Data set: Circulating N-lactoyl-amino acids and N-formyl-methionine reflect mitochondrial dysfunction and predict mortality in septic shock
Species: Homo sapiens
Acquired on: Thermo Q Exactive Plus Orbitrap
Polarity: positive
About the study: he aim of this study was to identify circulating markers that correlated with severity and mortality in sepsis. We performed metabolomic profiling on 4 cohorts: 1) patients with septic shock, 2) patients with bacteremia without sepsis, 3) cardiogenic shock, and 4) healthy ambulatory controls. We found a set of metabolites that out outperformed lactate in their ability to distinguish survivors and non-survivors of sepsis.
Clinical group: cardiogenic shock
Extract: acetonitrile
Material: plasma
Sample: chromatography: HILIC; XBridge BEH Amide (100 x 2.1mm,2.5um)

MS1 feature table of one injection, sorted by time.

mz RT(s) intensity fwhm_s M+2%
104.107 409 7.6e4 36 -
153.159 409 7.0e4 5 -
981.171 409 6.9e4 9 -
275.095 409 6.9e4 6 -
315.165 409 6.7e4 8 -
276.119 409 6.3e4 11 -
329.096 409 6.2e4 11 -
75.055 410 3.7e5 7 -
407.214 410 3.1e5 8 -
363.224 410 1.7e5 7 -
408.180 410 7.8e4 12 -
250.111 410 6.0e4 14 -
277.103 412 6.5e4 5 -
279.159 412 5.1e4 23 -
129.066 413 1.2e6 21 -
375.009 413 5.7e5 19 -
451.204 413 4.9e5 7 -
80.050 413 4.3e5 76 -
337.143 413 2.5e5 21 -
451.168 413 2.1e5 6 -
323.181 413 1.8e5 5 -
211.069 413 1.1e5 19 -
329.201 413 1.1e5 5 -
204.111 413 1.0e5 4 -
276.196 413 9.1e4 104 -
226.106 413 8.8e4 8 -
137.071 413 7.9e4 77 -
145.061 413 7.1e4 19 -
302.020 413 6.8e4 17 -
119.086 413 6.1e4 71 -
239.106 413 5.3e4 20 -
337.062 414 1.1e6 35 -
191.103 414 6.9e5 30 -
282.058 414 5.1e5 7 -
473.149 414 4.5e5 6 -
337.196 414 2.5e5 5 -
396.990 414 2.0e5 20 -
157.061 414 1.9e5 55 -
148.061 414 1.9e5 35 -
343.217 414 1.9e5 5 -
351.213 414 1.7e5 5 -
689.082 414 1.6e5 14 -
241.070 414 1.3e5 19 -
233.113 414 1.2e5 14 -
357.233 414 1.0e5 5 -
673.117 414 7.7e4 16 -
159.113 414 7.6e4 31 -
370.999 414 6.0e4 73 -
363.036 414 4.8e4 7 -
419.177 415 2.3e5 7 -
221.132 415 1.4e5 12 -
416.127 415 1.3e5 5 -
394.146 415 1.3e5 5 -
344.014 415 1.0e5 19 -
437.187 415 9.0e4 5 -
711.064 415 8.5e4 15 -
198.038 415 8.2e4 18 -
457.011 415 7.5e4 20 -
390.983 415 6.5e4 53 -
346.131 415 6.5e4 8 -
192.050 415 6.4e4 77 -
727.030 415 5.9e4 13 -
733.045 415 5.4e4 17 -
135.096 415 5.3e4 31 -
436.983 415 5.2e4 15 -
129.102 416 9.4e5 9 -
177.087 416 7.8e5 31 -
257.074 416 2.9e5 13 -
124.087 416 2.6e5 83 -
176.103 416 2.1e5 22 -
342.189 416 1.4e5 6 -
450.158 416 1.4e5 6 -
227.064 416 9.4e4 17 -
522.203 416 8.5e4 9 -
171.077 416 7.4e4 43 -
350.229 416 7.1e4 6 -
263.124 416 6.3e4 16 -
232.141 416 6.1e4 6 -
334.137 416 6.0e4 17 -
172.072 416 5.9e4 44 -
301.170 417 1.0e6 9 -
102.055 417 2.7e5 67 -
320.035 417 5.4e4 12 -
527.159 419 1.1e5 9 -
347.122 419 9.5e4 10 -
300.167 419 7.6e4 9 -
289.072 419 6.6e4 70 -
317.132 419 5.7e4 6 -
331.148 420 2.3e5 11 -
239.139 420 2.3e5 7 -
359.125 420 2.1e5 67 -
148.080 420 1.2e5 38 -
316.069 420 7.8e4 10 -
155.043 420 7.5e4 37 -
501.199 420 7.1e4 23 -
375.018 420 5.7e4 73 -
261.077 420 5.7e4 25 -
543.132 420 5.3e4 7 -
110.071 421 9.1e5 37 -
359.044 421 5.2e5 44 -
169.058 421 3.1e5 27 -
381.026 421 2.2e5 39 -
247.140 421 2.1e5 6 -
332.193 421 1.8e5 6 -
281.049 421 1.3e5 41 -
185.033 421 1.2e5 28 -
430.162 421 1.2e5 65 -
403.008 421 9.0e4 32 -
263.056 421 7.8e4 39 -
353.142 421 7.5e4 10 -
436.143 421 7.2e4 5 -
157.074 421 7.2e4 24 -
198.085 421 6.8e4 27 -
365.105 421 6.1e4 8 -
263.038 421 6.0e4 36 -
478.993 421 5.8e4 17 -
288.088 421 5.8e4 68 -
199.069 421 5.8e4 21 -
315.186 422 1.1e6 6 -
291.155 422 2.3e5 10 -
297.175 422 1.4e5 11 -
219.134 422 9.2e4 9 -
84.081 422 7.6e4 35 -
446.136 422 5.0e4 59 -
314.183 424 7.2e4 9 -
304.162 424 5.8e4 9 -
119.082 424 4.8e4 68 -
241.031 425 9.3e5 19 -
278.987 425 2.3e5 15 -
284.995 425 9.8e4 42 -
297.022 425 5.2e4 46 -
157.109 425 5.0e4 9 -
194.033 425 5.0e4 26 -
263.013 426 3.2e5 23 -
235.148 426 1.7e5 12 -
322.077 426 6.7e4 5 -
243.027 429 8.6e4 19 -
724.723 430 4.5e5 15 -
233.150 430 3.6e5 8 -
204.134 431 3.1e5 10 -
226.116 431 3.1e5 12 -
120.066 431 2.8e5 18 -
242.090 431 1.5e5 14 -
225.124 431 1.0e5 8 -
306.977 431 5.4e4 37 -
93.065 433 2.5e5 44 -
109.060 433 2.3e5 15 -
178.059 433 1.9e5 36 -
168.946 433 1.8e5 68 -
234.918 433 1.6e5 64 -
133.061 433 1.3e5 21 -
106.050 433 1.2e5 14 -
90.055 433 1.0e5 45 -
196.010 433 8.9e4 14 -
375.099 433 8.3e4 65 -
78.046 433 5.5e4 17 -
274.910 433 5.3e4 60 -
166.086 434 4.8e4 22 -
258.145 435 1.1e5 6 -
164.921 435 6.0e4 66 -
318.202 438 5.9e4 5 -
206.056 438 4.8e4 18 -
184.074 439 4.6e5 19 -
258.980 439 7.0e4 67 -
386.124 439 5.8e4 67 -
304.187 440 9.2e4 6 -
304.162 442 2.5e5 8 -
288.167 443 9.5e4 9 -
279.155 446 9.2e4 14 -
276.156 448 1.4e5 10 -
254.975 448 5.0e4 60 -
317.056 450 3.4e5 269 -
203.135 451 5.9e4 13 -
250.949 451 5.3e4 66 -
172.108 452 1.8e5 10 -
689.211 452 4.8e4 8 -
204.148 453 5.6e5 11 -
158.129 453 1.7e5 10 -
188.116 453 9.9e4 6 -
70.065 453 9.1e4 13 -
71.060 453 8.8e4 11 -
375.224 453 7.2e4 6 -
184.920 455 9.2e4 61 -
244.166 455 8.1e4 13 -
225.132 455 7.7e4 12 -
399.145 457 3.0e5 21 -
315.070 457 9.8e4 16 -
203.247 457 4.8e4 10 -
250.892 458 8.5e4 63 -
160.902 458 7.4e4 57 -
226.988 458 5.0e4 67 -
144.928 460 6.0e5 46 -
242.642 461 5.4e4 9 -
186.912 468 8.3e4 48 -
88.076 469 4.8e5 78 -
74.097 469 2.8e5 107 -
188.140 469 2.1e5 9 -
236.998 469 1.7e5 106 -
214.032 469 5.8e4 74 -
144.928 470 5.9e5 18 -
239.002 470 1.2e5 63 -
361.020 470 8.3e4 55 -
174.124 470 7.9e4 17 -
279.686 470 7.6e4 16 -
164.930 475 2.8e5 42 -
389.973 475 1.5e5 68 -
339.038 475 1.4e5 55 -
78.956 475 8.0e4 60 -
180.904 478 8.8e4 39 -
220.926 479 1.1e5 30 -
127.098 481 2.5e5 4 -
75.055 482 5.4e5 72 -
197.101 483 1.1e6 12 -
219.083 483 5.1e5 10 -
177.061 483 2.7e5 29 -
112.087 483 1.7e5 17 -
235.057 483 1.4e5 10 -
175.093 483 1.2e5 17 -
157.108 483 1.1e5 16 -
217.054 483 9.1e4 10 -
175.136 483 8.6e4 18 -
175.148 483 7.0e4 5 -
241.065 483 6.9e4 6 -
176.389 483 6.5e4 7 -
179.090 483 6.1e4 11 -
325.047 483 5.4e4 5 -
542.103 483 5.2e4 7 -
520.121 483 5.2e4 12 -
127.098 484 8.2e5 5 -
175.129 484 2.3e5 18 -
145.108 484 1.2e5 14 -
85.076 484 9.5e4 25 -
175.095 484 9.0e4 14 -
175.134 484 9.0e4 15 -
371.212 484 8.0e4 11 -
175.141 484 5.1e4 9 -
84.081 485 6.4e5 4 -
70.065 485 5.2e5 9 -
99.067 485 8.0e4 351 -
253.096 485 7.3e4 14 -
246.181 487 1.0e6 7 -
129.102 487 2.6e5 6 -
349.230 487 2.6e5 9 -
213.075 487 2.4e5 14 -
252.134 487 2.2e5 9 -
114.103 487 8.2e4 16 -
116.066 487 5.6e4 11 -
73.063 487 5.3e4 17 -
218.150 487 4.9e4 16 -
127.098 488 5.9e5 11 -
158.093 488 5.6e5 20 -
131.090 488 4.7e5 4 -
175.132 489 1.5e5 17 -
98.096 489 1.3e5 5 -
147.106 489 1.2e5 12 -
345.148 489 1.2e5 17 -
176.391 489 6.3e4 9 -
133.092 489 5.8e4 14 -
527.132 489 5.0e4 25 -
399.156 489 4.9e4 17 -
146.081 489 4.8e4 449 -
175.125 490 6.7e5 12 -
102.091 490 6.2e5 9 -
359.164 490 4.4e5 12 -
207.051 490 2.9e5 19 -
74.096 490 2.7e5 7 -
147.118 490 1.7e5 6 -
85.040 490 1.5e5 448 -
289.053 490 1.5e5 21 -
527.251 490 1.2e5 11 -
337.182 490 1.2e5 12 -
279.203 490 9.9e4 16 -
375.138 490 8.5e4 12 -
638.220 490 7.7e4 11 -
133.101 490 7.6e4 30 -
439.203 490 7.3e4 16 -
365.188 490 7.2e4 7 -
116.075 490 7.1e4 22 -
173.861 490 7.0e4 14 -
205.092 490 5.7e4 12 -
175.040 492 1.5e5 9 -
189.151 492 1.3e5 10 -
116.107 492 1.1e5 20 -
98.060 492 9.3e4 30 -
101.107 492 9.0e4 19 -
74.024 492 8.5e4 18 -
112.076 492 8.1e4 20 -
327.009 492 7.0e4 24 -
148.119 492 6.7e4 20 -
485.143 492 6.2e4 20 -
147.052 492 5.8e4 14 -
80.050 493 3.9e5 15 -
99.092 493 3.8e5 19 -
128.071 493 3.0e5 24 -
100.076 493 1.9e5 36 -
183.110 493 1.4e5 12 -
190.157 493 1.3e5 9 -
171.053 493 1.1e5 25 -
117.102 493 7.9e4 24 -
85.065 493 6.8e4 17 -
144.138 493 6.5e4 11 -
479.123 493 5.2e4 15 -
129.102 494 6.3e5 17 -
175.198 494 9.2e4 15 -
315.200 494 6.3e4 15 -
75.055 495 5.4e5 15 -
88.076 495 5.2e5 18 -
185.069 495 3.7e5 16 -
155.079 495 2.9e5 31 -
260.197 495 2.6e5 7 -
114.066 495 2.5e5 9 -
179.128 495 2.4e5 7 -
148.110 495 2.2e5 19 -
492.114 495 1.9e5 20 -
357.249 495 1.7e5 9 -
170.098 495 1.5e5 19 -
231.069 495 1.5e5 26 -
293.218 495 1.4e5 12 -
311.035 495 1.2e5 20 -
130.081 495 1.0e5 11 -
256.300 495 1.0e5 215 -
134.094 495 9.8e4 26 -
536.078 495 9.5e4 26 -
477.150 495 7.9e4 17 -
558.060 495 7.0e4 17 -
463.161 495 6.6e4 21 -
505.149 495 6.5e4 20 -
162.125 495 6.3e4 14 -
247.043 495 6.0e4 22 -
154.061 495 5.2e4 109 -
507.126 495 5.0e4 19 -
514.097 497 1.7e5 25 -
157.108 497 6.5e4 7 -
144.102 498 2.8e5 11 -
273.080 500 1.2e5 26 -
97.076 500 1.1e5 57 -
146.980 500 9.1e4 268 -
72.081 500 8.4e4 105 -
130.082 500 5.3e4 10 -
134.101 502 5.6e5 40 -
143.118 502 5.6e4 24 -
130.159 502 5.5e4 265 -
114.066 503 2.4e5 61 -
116.090 503 1.3e5 35 -
133.092 503 7.0e4 22 -
116.075 503 6.4e4 22 -
126.091 503 5.8e4 13 -
297.041 503 5.8e4 27 -
128.954 504 8.0e5 9 -
144.982 504 2.1e5 269 -
163.108 504 1.1e5 39 -
119.090 504 9.9e4 470 -
176.142 514 2.1e5 11 -
130.123 514 2.0e5 11 -
197.126 514 1.7e5 10 -
219.108 514 7.7e4 10 -
158.118 514 6.4e4 13 -
128.954 515 9.0e5 18 -
144.928 515 3.1e5 212 -
175.169 518 5.6e4 10 -
175.156 518 5.4e4 15 -
156.077 519 9.4e5 9 -
156.077 527 1.1e6 5 -
128.954 528 7.7e5 20 -
298.188 528 3.6e5 13 -
325.161 532 5.2e4 30 -
467.951 537 5.5e4 92 -
156.077 538 1.1e6 39 -
104.071 538 4.0e5 500 -
89.035 538 1.3e5 487 -
159.149 540 3.6e5 27 -
331.054 540 3.1e5 61 -
120.066 540 7.3e4 96 -
302.020 541 1.4e5 69 -
405.947 541 1.4e5 78 -
734.976 541 9.9e4 46 -
324.002 541 9.2e4 75 -
148.061 541 7.0e4 110 -
367.991 542 1.2e6 68 -
389.973 542 5.7e5 75 -
344.014 542 2.4e5 59 -
317.085 542 1.9e5 60 -
383.965 542 1.6e5 66 -
363.036 542 8.6e4 63 -
445.969 542 6.4e4 70 -
756.957 542 6.0e4 48 -
509.933 542 4.9e4 83 -
348.014 546 8.0e4 57 -
708.038 546 7.7e4 45 -
315.065 546 6.3e4 55 -
487.951 550 1.2e5 75 -
471.977 550 8.1e4 77 -
365.996 550 7.0e4 70 -
390.976 550 6.5e4 77 -
691.011 550 5.0e4 48 -
235.093 551 7.4e5 68 -
128.954 551 7.1e5 14 -
465.969 551 1.3e5 81 -
214.032 551 1.3e5 119 -
368.994 551 1.3e5 60 -
